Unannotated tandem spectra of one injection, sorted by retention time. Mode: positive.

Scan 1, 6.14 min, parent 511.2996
119.8897 42
126.8482 51
207.1308 42
235.0507 41
279.9677 39
347.0431 42
356.3819 40
391.2045 38
392.9819 44
509.2715 100

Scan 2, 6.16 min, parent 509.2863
127.1126 91
215.1380 89
235.1425 85
241.1803 85
243.0074 96
264.1198 77
289.9487 81
298.1120 100
349.0661 79
438.5383 87

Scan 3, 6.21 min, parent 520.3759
124.1215 39
148.9304 30
184.0717 57
236.1479 100
287.9870 36
394.8584 43
407.8326 32
438.9645 37
489.2321 31
517.2327 34

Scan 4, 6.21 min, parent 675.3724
204.0773 80
242.9303 100
347.1619 80
393.2306 80
407.0813 77
450.0845 80
483.9680 77
535.7966 79
567.2219 95
607.8854 77

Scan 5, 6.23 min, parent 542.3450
104.1064 25
113.1426 7
144.0002 6
166.0103 6
184.0735 100
185.0775 8
213.1467 6
334.9706 6
503.3368 7
526.3332 6

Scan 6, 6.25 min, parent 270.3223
109.1061 18
142.0793 18
156.1784 21
158.1903 100
159.0532 20
170.0609 19
172.9567 18
177.9684 19
184.9333 19
201.9168 18

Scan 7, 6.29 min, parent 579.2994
230.9976 28
267.1594 26
301.1424 23
323.1388 23
353.2686 100
417.0272 32
480.4663 24
508.7884 24
511.2764 35
577.4245 37

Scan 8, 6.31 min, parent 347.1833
159.0057 31
193.0864 37
211.0938 27
216.0676 32
228.0576 28
275.1496 33
293.0548 57
311.0658 41
345.1877 36
347.1798 100

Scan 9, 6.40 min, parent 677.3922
235.1363 67
245.2277 99
263.2324 86
265.2408 67
337.2822 63
409.0797 100
434.8627 62
456.0746 62
484.1653 63
557.4006 59

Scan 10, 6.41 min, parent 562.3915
124.0795 78
158.1707 94
177.0109 88
240.0694 75
296.7912 80
307.1179 73
335.1560 81
386.1782 75
466.3203 77
507.2557 100

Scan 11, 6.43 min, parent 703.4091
259.2362 100
343.0761 88
393.2621 82
407.1816 90
475.2418 82
479.3509 80
490.9989 94
541.0428 84
573.2244 82
659.2803 82

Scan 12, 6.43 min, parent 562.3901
104.1070 57
132.1121 67
146.9840 100
255.0298 54
261.1143 59
287.3118 52
315.0793 50
315.1924 49
344.2273 53
384.7166 49

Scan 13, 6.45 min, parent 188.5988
105.9441 39
127.9422 46
130.0558 40
147.0719 52
148.0669 52
151.0877 44
156.0770 100
157.0710 46
166.0920 48
177.0769 49

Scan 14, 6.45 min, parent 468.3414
150.1278 10
166.0612 9
205.0051 12
231.0128 9
268.2311 9
365.2600 25
378.8908 9
381.2587 100
382.2629 14
383.2702 13

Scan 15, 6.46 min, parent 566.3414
104.1056 68
105.1079 41
125.0056 52
184.0748 100
331.0184 41
450.8953 41
465.3920 44
477.1693 43
495.2240 46
507.2467 76

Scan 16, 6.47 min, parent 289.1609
104.1307 68
119.0804 43
131.0011 100
133.0898 45
141.0763 41
143.0009 50
154.9382 46
160.9966 43
198.9753 46
216.9786 45

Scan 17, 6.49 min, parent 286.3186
143.0900 96
150.9972 87
154.9438 100
158.9274 88
160.0283 98
171.0873 92
186.1269 85
215.0333 87
219.1005 87
222.1721 92

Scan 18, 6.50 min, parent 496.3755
104.1076 23
118.0499 19
184.0713 56
218.1411 16
236.1485 100
237.1525 18
283.1437 13
357.8563 12
411.1512 12
478.3477 22

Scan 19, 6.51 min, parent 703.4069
104.1089 54
164.9142 49
274.9386 53
335.1923 51
385.1461 59
393.1713 70
410.0260 63
437.1856 100
563.3130 54
572.0194 67

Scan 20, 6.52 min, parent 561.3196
104.1073 100
124.0837 59
132.0990 83
213.0183 56
314.2861 85
327.0074 60
355.9872 53
365.1595 59
507.2545 70
558.3401 56

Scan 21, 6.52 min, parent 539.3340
117.0703 47
145.0990 52
149.0979 48
184.0742 63
185.1629 51
197.1384 49
214.1177 48
295.1712 50
455.2656 100
537.3036 67

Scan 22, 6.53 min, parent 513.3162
117.0669 77
250.1866 84
258.2820 81
263.2410 77
285.1196 79
314.2812 77
363.0176 77
472.5466 100
510.5744 81
511.5558 95

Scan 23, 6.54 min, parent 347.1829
147.0344 32
156.0368 100
220.0502 46
266.1542 74
286.3479 30
289.1565 35
290.2085 37
293.0590 48
294.0613 39
338.1652 48

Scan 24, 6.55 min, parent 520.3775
107.0883 18
113.0583 15
135.1158 19
161.1457 17
184.0745 48
236.1490 100
251.1102 16
298.9587 16
308.1582 16
504.3709 24

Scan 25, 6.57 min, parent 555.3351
110.1082 7
177.0319 7
233.0908 24
287.1963 8
289.1536 100
290.1570 11
291.1566 9
307.1613 11
313.2769 14
314.2771 8

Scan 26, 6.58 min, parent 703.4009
175.9455 71
226.9594 73
363.1093 74
381.2039 77
381.2855 73
382.0515 81
409.3417 74
437.2130 84
438.1897 100
616.1630 71

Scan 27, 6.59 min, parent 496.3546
104.1069 28
184.0736 100
193.1945 26
236.1469 96
286.3040 29
313.2766 36
318.3806 28
407.2762 37
408.2799 42
480.3580 32

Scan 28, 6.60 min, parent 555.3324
168.0859 27
203.1542 25
233.0905 30
239.2352 32
289.1498 30
307.9030 23
313.2717 100
315.0052 22
473.4862 23
534.1760 23

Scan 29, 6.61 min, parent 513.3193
184.0731 46
205.1248 46
231.1429 55
242.2916 100
245.1314 53
339.2930 47
352.1561 45
373.8710 45
375.1498 45
434.7958 52

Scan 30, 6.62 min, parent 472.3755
133.8854 19
147.0745 20
150.1399 21
179.0715 21
236.1470 100
237.1506 27
243.2870 20
300.2744 19
364.2284 20
454.3445 25

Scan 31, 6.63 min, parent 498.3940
104.1083 41
174.1466 26
184.0729 42
236.1482 100
242.2844 26
352.1225 33
413.2806 26
469.1564 27
480.3701 50
496.8196 29

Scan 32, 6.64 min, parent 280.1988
109.1003 35
131.0040 25
150.0939 13
151.0950 13
152.1047 24
168.0291 17
194.9162 15
195.0867 33
224.1251 100
225.1315 21

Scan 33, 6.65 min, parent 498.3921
61.9012 26
184.0730 94
195.0579 23
236.1492 100
295.0175 24
323.1643 26
394.1980 25
409.2767 24
413.3373 24
496.3408 39

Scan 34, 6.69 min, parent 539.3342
184.0786 100
193.0782 92
293.1981 85
318.0964 91
360.9464 89
368.9881 92
371.1650 92
376.2686 91
465.0185 89
495.2441 92

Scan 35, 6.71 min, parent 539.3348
111.0417 73
149.0934 78
188.0262 100
287.2386 80
307.0938 88
373.8872 80
377.3859 80
424.4832 80
468.4204 98
537.5817 75

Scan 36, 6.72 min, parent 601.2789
135.0535 100
145.1009 98
157.1013 82
293.1782 84
309.2005 78
332.2151 84
473.2098 87
540.3092 80
579.0200 91
579.1637 84

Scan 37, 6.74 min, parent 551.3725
186.0796 30
213.9985 29
233.1170 30
236.1480 51
250.1805 34
270.1480 30
293.1787 28
362.1841 30
548.3856 53
549.4000 100

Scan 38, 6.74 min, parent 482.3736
104.1084 100
105.1099 30
184.0739 54
211.0997 30
290.2611 25
313.2685 38
339.2948 41
343.1093 27
368.2011 26
480.3246 27

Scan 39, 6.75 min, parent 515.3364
98.9943 85
238.0966 80
263.2362 77
289.1635 100
314.2761 72
340.0305 84
343.2678 72
344.2568 74
371.1654 72
390.8188 84

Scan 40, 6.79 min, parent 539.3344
135.1202 30
173.1310 42
217.1923 29
253.0753 31
259.1718 29
269.2203 31
278.1566 31
377.2495 28
457.3033 28
537.3427 100

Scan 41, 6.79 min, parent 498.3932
101.9286 10
236.1482 100
237.1504 14
258.2690 15
409.2930 32
410.2972 11
465.2112 10
480.3709 26
481.3752 13
482.3792 13

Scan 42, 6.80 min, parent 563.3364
104.1042 71
200.1158 83
233.1562 75
293.2203 80
315.2860 72
339.2826 93
340.0814 78
458.3552 84
561.3643 100
561.4102 72

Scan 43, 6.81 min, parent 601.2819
165.0891 65
181.0853 59
273.1395 68
309.1440 55
341.0257 69
361.1733 59
390.9879 58
457.2782 64
582.4002 70
598.2515 100

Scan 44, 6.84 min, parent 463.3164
119.0912 60
142.0623 66
235.1360 68
246.0952 65
282.9091 66
287.1530 58
294.1087 62
401.1591 95
417.8368 60
419.1877 100

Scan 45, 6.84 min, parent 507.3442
146.9839 53
235.1289 60
252.9077 67
259.2809 56
279.2354 54
348.2527 54
392.1184 58
445.2526 55
505.3268 100
505.8257 56

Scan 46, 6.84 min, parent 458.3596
74.9400 32
194.0806 35
210.0252 37
230.1379 63
240.1154 39
265.0428 34
287.1997 45
342.2628 100
343.2676 44
358.7263 39

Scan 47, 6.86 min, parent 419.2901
133.0944 71
134.9608 90
156.0699 75
192.0757 100
221.0581 81
249.0988 68
293.1685 79
299.8712 69
344.9884 82
416.7353 83

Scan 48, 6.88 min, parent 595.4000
104.1086 79
203.1631 79
224.9161 81
333.1953 79
362.1393 81
371.1713 88
425.0699 83
485.4367 81
535.2753 100
593.5109 91

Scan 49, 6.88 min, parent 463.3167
84.1144 97
121.0981 73
132.0428 69
265.1374 84
266.1235 70
345.1036 78
371.2250 69
375.2817 75
406.3394 70
419.1801 100

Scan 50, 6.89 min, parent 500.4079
108.1063 17
122.0725 19
179.0666 19
236.1499 100
250.1117 17
306.8463 17
306.9509 17
335.1200 17
394.8155 17
481.3976 17

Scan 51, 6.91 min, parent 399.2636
113.0070 100
119.0827 67
133.0968 63
134.0998 64
172.1147 74
199.1124 63
290.2037 64
316.2076 66
319.2249 66
397.2511 70

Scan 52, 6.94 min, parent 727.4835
363.1814 83
365.1336 100
375.2430 92
471.2590 85
487.2140 100
527.2760 94
533.2570 96
607.2482 94
665.2257 83
683.0192 89

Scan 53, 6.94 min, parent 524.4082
194.0865 31
200.9816 33
236.1470 100
305.1645 31
309.2039 32
347.8746 31
435.3086 47
436.3181 44
506.3932 39
524.4060 32

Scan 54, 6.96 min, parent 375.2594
162.9368 82
163.1503 91
181.0559 82
183.1159 82
186.0986 100
229.2225 80
268.8541 96
275.1366 84
297.2403 80
307.1526 80

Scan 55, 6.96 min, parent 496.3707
119.0804 23
137.0557 25
236.1463 100
307.1421 23
351.2418 25
358.8886 24
369.1450 25
409.2903 47
438.4064 26
482.3941 54

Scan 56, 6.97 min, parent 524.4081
166.0921 10
236.1485 100
237.1472 18
353.2104 11
391.4487 10
419.3047 12
435.3127 19
449.2151 12
506.3846 18
507.3867 16

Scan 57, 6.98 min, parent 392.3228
106.8495 36
149.0203 100
163.1071 44
170.0606 39
198.0128 38
209.0632 44
249.1774 38
277.0979 37
313.8829 43
333.1367 40

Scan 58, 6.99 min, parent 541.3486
162.8378 62
205.1620 57
237.0322 66
289.2482 100
293.1789 54
375.2426 55
404.4954 59
424.4786 62
441.0269 58
538.3289 55

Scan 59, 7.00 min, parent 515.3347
93.0718 74
135.1253 69
213.1321 69
237.1092 69
331.1205 72
333.2862 82
345.1739 94
353.2708 84
510.7090 69
513.3346 100

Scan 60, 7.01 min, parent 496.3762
134.9772 20
174.1518 17
236.1490 75
239.2372 18
312.1861 13
313.2733 14
393.3015 23
394.3005 16
409.2905 100
410.2960 16

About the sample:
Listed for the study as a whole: Acropora, Porites
Acquired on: maXis
Extract: 70% methanol
Method: maXis qTOF positive mode
Setting: Flint island
Material: coral or algae tissue disc
Transect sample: E
Dataset: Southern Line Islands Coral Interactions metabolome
